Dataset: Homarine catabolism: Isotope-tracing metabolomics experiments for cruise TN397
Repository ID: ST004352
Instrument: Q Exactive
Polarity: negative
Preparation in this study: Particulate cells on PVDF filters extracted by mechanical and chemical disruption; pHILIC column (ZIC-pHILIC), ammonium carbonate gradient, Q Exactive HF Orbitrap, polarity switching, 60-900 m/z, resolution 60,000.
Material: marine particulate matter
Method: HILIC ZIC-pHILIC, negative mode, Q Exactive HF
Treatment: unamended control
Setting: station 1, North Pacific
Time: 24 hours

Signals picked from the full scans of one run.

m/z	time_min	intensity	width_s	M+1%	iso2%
225.0075	1.54	2.8e5	6	-	-
61.0026	1.54	2.1e5	7	-	-
336.3278	1.54	6.8e4	9	-	-
97.0033	1.54	4.0e4	5	-	-
143.1069	1.55	3.5e5	8	-	-
208.9899	1.55	1.3e5	6	-	-
199.0976	1.55	9.0e4	7	-	-
173.0225	1.57	2.3e5	5	-	-
239.0925	1.57	8.3e4	5	-	-
183.1022	1.57	6.8e4	5	-	-
211.9117	1.57	5.1e4	5	-	-
159.1021	1.57	4.2e4	4	-	-
179.0345	1.58	2.2e5	6	-	-
375.1668	1.58	1.6e5	10	-	-
205.1595	1.58	1.5e5	125	-	-
214.0802	1.58	8.4e4	26	-	-
193.0139	1.58	7.5e4	10	-	-
117.0911	1.58	5.6e4	15	-	-
248.7659	1.58	4.4e4	5	-	-
135.0384	1.60	4.1e4	16	-	-
99.0553	1.61	9.2e4	7	-	-
176.0573	1.61	8.6e4	51	-	-
192.0888	1.61	6.3e4	9	-	-
124.0588	1.61	6.3e4	11	-	-
165.0403	1.63	2.4e5	8	-	-
61.0062	1.63	5.9e4	13	-	-
401.1460	1.64	1.2e5	16	-	-
61.0359	1.64	1.2e5	22	-	-
61.0269	1.64	1.1e5	11	-	-
66.0166	1.64	8.9e4	25	-	-
181.0505	1.64	7.1e4	12	-	-
151.0699	1.64	6.1e4	29	-	-
61.0430	1.64	5.4e4	11	-	-
199.1701	1.64	5.0e4	17	-	-
221.1546	1.64	5.0e4	29	-	-
159.0068	1.66	3.3e5	6	-	-
197.0817	1.66	3.3e5	8	-	-
129.0912	1.66	2.0e5	8	-	-
165.0188	1.66	1.4e5	7	-	-
272.2601	1.66	1.1e5	25	-	-
